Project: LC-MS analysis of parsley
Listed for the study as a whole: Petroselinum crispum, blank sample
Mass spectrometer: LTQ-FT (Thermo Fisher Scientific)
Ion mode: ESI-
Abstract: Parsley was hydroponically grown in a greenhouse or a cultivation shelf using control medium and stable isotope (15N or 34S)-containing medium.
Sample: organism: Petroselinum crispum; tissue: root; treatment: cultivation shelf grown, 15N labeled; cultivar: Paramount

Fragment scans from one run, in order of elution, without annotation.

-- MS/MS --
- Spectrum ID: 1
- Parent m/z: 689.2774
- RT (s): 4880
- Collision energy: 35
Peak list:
341.203 <115>
359.248 <999>
581.215 <44>
600.898 <147>
601.504 <839>
645.380 <181>

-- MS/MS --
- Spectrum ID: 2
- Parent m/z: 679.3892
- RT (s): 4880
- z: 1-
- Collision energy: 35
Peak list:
236.160 <71>
305.146 <76>
397.252 <999>
398.320 <717>
415.219 <195>
416.269 <161>

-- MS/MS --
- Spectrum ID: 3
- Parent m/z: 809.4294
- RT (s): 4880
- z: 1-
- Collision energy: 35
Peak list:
281.282 <74>
316.920 <95>
352.283 <66>
370.351 <59>
390.302 <58>
397.176 <499>
415.311 <170>
433.206 <63>
477.958 <83>
479.338 <135>
510.669 <176>
553.297 <77>
556.536 <133>
559.408 <65>
566.401 <151>
569.111 <61>
598.830 <87>
633.669 <113>
659.141 <145>
661.820 <81>
669.646 <125>
672.093 <176>
679.354 <752>
680.465 <125>
713.215 <88>
725.005 <674>
725.672 <106>
735.016 <131>
740.996 <70>
762.625 <904>
763.325 <999>
765.217 <763>
772.960 <420>
781.940 <109>
790.599 <126>
794.448 <120>

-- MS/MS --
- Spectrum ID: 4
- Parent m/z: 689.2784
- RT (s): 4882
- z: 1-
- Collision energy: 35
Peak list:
341.127 <118>
359.219 <999>
447.243 <58>
600.850 <55>
601.473 <905>
645.512 <216>

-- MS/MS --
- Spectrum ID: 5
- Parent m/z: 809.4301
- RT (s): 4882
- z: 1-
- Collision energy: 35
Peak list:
397.121 <282>
432.511 <154>
459.143 <50>
463.282 <44>
479.371 <85>
491.174 <135>
533.470 <87>
557.513 <81>
567.199 <43>
595.436 <62>
602.406 <51>
661.188 <71>
679.374 <585>
681.179 <108>
695.194 <57>
704.943 <69>
705.738 <43>
709.221 <55>
713.646 <78>
743.407 <50>
763.175 <999>
764.314 <42>
769.774 <125>
777.510 <116>
790.880 <206>
791.544 <179>

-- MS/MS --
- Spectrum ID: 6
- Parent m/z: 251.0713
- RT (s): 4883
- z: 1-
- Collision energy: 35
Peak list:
86.928 <63>
99.050 <102>
101.050 <55>
123.910 <55>
147.961 <76>
155.081 <109>
163.115 <132>
168.955 <62>
181.098 <101>
189.196 <65>
195.231 <460>
206.045 <44>
207.221 <499>
208.240 <162>
209.197 <533>
214.955 <132>
222.110 <76>
223.183 <999>
233.117 <191>
235.042 <150>

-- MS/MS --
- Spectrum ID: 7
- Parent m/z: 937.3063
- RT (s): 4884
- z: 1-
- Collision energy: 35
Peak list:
292.969 <55>
296.309 <64>
311.123 <52>
312.992 <44>
416.139 <63>
445.323 <46>
461.419 <147>
475.187 <570>
483.014 <72>
505.310 <125>
609.293 <431>
623.377 <329>
625.433 <41>
652.142 <43>
663.291 <75>
679.333 <103>
725.694 <59>
729.717 <47>
738.799 <178>
743.077 <73>
743.748 <66>
759.389 <115>
771.864 <94>
773.416 <754>
774.537 <134>
781.099 <87>
798.688 <85>
799.347 <999>
803.476 <164>
817.260 <157>
827.381 <61>
867.900 <181>
876.644 <45>
893.400 <69>
905.801 <71>
922.349 <72>

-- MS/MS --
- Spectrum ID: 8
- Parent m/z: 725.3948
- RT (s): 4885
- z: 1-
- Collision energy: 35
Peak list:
397.202 <87>
679.251 <999>

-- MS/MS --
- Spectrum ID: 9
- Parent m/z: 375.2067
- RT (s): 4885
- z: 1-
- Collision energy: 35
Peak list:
205.056 <47>
223.072 <83>
247.208 <43>
289.284 <42>
291.206 <203>
305.277 <392>
329.387 <127>
331.271 <51>
347.318 <721>
357.300 <999>

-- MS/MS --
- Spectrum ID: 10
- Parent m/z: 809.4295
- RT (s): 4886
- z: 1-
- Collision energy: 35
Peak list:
397.265 <151>
415.418 <82>
453.037 <92>
455.440 <146>
477.774 <56>
478.586 <106>
497.288 <56>
573.585 <66>
584.899 <81>
605.480 <92>
627.343 <61>
629.479 <181>
639.497 <97>
679.452 <320>
683.219 <382>
706.693 <142>
711.525 <56>
713.010 <88>
715.551 <59>
719.647 <79>
721.586 <141>
724.101 <125>
727.837 <51>
729.312 <56>
733.502 <115>
736.222 <73>
740.995 <105>
749.053 <69>
751.606 <98>
762.824 <817>
763.500 <809>
765.038 <999>
765.982 <192>
773.749 <92>
778.292 <369>
791.367 <742>

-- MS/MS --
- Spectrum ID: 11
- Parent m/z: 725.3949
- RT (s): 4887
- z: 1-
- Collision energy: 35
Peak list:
397.179 <104>
679.268 <999>

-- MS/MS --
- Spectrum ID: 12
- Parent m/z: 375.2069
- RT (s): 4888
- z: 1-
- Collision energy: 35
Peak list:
223.192 <80>
245.173 <46>
247.114 <44>
291.188 <159>
305.219 <449>
329.347 <139>
331.287 <53>
347.290 <676>
357.310 <999>

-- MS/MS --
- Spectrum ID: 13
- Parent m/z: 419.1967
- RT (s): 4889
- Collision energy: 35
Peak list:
291.327 <76>
357.183 <54>
373.134 <77>
375.365 <999>
387.341 <854>
400.787 <89>

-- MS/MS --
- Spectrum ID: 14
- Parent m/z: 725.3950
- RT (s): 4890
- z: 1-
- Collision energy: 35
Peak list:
397.244 <85>
679.258 <999>

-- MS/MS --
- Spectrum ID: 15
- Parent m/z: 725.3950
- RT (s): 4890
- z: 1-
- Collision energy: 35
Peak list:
679.298 <999>
680.388 <324>

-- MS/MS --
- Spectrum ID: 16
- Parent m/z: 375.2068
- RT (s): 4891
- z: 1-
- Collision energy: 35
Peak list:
223.115 <94>
245.237 <44>
247.225 <46>
291.185 <189>
305.255 <512>
329.320 <113>
331.326 <41>
347.388 <786>
356.708 <63>
357.311 <999>

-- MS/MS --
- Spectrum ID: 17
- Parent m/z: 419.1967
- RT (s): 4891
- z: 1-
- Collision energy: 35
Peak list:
355.035 <66>
373.164 <70>
375.184 <999>
383.246 <59>
387.219 <778>
397.137 <43>
401.188 <131>

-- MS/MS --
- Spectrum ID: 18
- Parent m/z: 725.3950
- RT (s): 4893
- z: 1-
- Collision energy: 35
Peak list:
397.238 <94>
679.298 <999>
680.275 <628>

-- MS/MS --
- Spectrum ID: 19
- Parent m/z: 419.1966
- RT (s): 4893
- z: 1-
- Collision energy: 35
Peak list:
291.344 <104>
343.245 <76>
357.010 <43>
373.134 <47>
375.296 <999>
387.275 <654>
401.147 <83>

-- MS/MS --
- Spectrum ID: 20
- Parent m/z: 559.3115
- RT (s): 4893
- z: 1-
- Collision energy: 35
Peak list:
253.195 <48>
277.223 <671>
513.158 <999>
515.551 <66>
527.090 <42>
540.875 <48>

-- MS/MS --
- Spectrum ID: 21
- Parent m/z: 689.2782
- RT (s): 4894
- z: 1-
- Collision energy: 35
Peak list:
359.156 <999>
360.175 <269>
447.951 <62>
601.297 <398>
602.357 <703>
645.519 <47>
646.205 <106>

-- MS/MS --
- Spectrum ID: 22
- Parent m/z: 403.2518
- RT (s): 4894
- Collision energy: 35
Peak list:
228.228 <41>
339.355 <604>
357.264 <999>
359.427 <303>
367.303 <74>
373.355 <52>
385.119 <297>
387.414 <89>

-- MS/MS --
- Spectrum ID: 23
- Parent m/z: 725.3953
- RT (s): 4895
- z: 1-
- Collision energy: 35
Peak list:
397.264 <46>
398.137 <50>
474.054 <63>
532.263 <47>
604.194 <53>
652.468 <73>
679.367 <999>
680.346 <823>
682.661 <53>
709.145 <42>

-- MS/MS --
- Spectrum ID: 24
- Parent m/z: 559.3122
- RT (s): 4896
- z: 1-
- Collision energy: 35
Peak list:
253.033 <112>
277.307 <807>
512.584 <76>
513.228 <999>
515.572 <87>
523.368 <53>

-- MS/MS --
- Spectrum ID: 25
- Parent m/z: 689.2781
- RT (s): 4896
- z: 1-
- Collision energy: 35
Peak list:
281.983 <53>
340.900 <114>
342.228 <64>
359.251 <831>
360.277 <263>
447.210 <70>
601.322 <422>
602.438 <999>
644.713 <47>
645.518 <77>
646.491 <161>

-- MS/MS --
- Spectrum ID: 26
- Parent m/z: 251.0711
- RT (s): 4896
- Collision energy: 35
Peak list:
105.120 <183>
106.876 <260>
113.039 <190>
128.877 <97>
131.023 <126>
149.013 <65>
152.931 <42>
173.853 <94>
177.932 <51>
179.106 <143>
191.183 <346>
195.169 <225>
203.083 <105>
206.017 <141>
207.169 <999>
208.045 <563>
209.239 <637>
221.048 <72>
222.079 <126>
223.064 <627>
224.069 <164>
233.000 <606>
235.150 <118>

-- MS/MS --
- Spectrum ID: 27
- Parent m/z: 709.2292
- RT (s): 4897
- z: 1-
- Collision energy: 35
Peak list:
471.363 <872>
514.575 <85>
515.241 <999>
675.408 <43>

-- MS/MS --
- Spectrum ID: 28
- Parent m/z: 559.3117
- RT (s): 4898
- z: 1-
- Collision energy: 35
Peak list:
253.211 <151>
277.276 <743>
477.552 <53>
513.214 <999>

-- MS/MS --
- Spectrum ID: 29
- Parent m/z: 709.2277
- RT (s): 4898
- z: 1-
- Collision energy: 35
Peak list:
471.337 <999>
515.065 <630>
677.951 <49>
691.398 <41>

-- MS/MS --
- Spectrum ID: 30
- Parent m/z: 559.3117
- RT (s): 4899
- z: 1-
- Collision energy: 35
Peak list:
278.278 <281>
435.443 <42>
514.083 <999>
542.391 <134>

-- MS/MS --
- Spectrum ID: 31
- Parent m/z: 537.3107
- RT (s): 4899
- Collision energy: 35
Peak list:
227.112 <58>
281.064 <42>
306.915 <59>
317.716 <52>
342.213 <54>
359.270 <58>
363.403 <999>
399.136 <44>
449.118 <75>
457.494 <78>
475.457 <576>
491.060 <59>
493.471 <251>
501.180 <56>
509.578 <41>
519.428 <127>
521.459 <49>
522.234 <40>

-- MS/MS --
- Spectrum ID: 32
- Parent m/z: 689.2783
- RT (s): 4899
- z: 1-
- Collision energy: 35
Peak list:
340.992 <60>
359.126 <999>
360.181 <145>
447.157 <68>
448.333 <43>
586.163 <52>
601.380 <622>
602.495 <569>
644.975 <71>
645.601 <106>
646.453 <150>

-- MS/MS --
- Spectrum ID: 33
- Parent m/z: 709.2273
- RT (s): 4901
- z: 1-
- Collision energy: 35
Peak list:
471.346 <999>
515.135 <767>

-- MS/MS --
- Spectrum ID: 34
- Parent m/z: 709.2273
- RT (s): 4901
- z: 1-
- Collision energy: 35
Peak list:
279.321 <66>
360.969 <45>
457.094 <42>
471.310 <891>
472.323 <969>
515.152 <999>
516.171 <640>
654.765 <41>
663.204 <44>
666.475 <70>
693.761 <46>

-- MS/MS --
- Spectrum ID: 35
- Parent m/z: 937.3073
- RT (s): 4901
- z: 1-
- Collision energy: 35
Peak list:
661.329 <47>
799.292 <999>

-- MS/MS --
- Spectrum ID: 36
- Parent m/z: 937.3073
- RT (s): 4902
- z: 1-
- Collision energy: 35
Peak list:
799.374 <999>
800.417 <768>

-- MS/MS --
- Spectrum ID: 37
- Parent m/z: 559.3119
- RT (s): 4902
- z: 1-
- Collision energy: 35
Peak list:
234.218 <77>
277.281 <271>
278.315 <228>
514.197 <999>
524.225 <100>
551.482 <47>

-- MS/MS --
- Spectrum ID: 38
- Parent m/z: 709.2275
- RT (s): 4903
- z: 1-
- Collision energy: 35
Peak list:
367.284 <48>
471.291 <999>
472.387 <837>
515.075 <908>
516.249 <708>
534.064 <45>

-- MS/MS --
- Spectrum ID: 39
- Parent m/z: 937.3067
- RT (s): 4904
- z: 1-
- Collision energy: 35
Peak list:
661.303 <55>
799.316 <999>

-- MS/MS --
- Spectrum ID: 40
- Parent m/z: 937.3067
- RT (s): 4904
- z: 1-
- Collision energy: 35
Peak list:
661.246 <48>
662.375 <51>
799.362 <818>
800.332 <999>
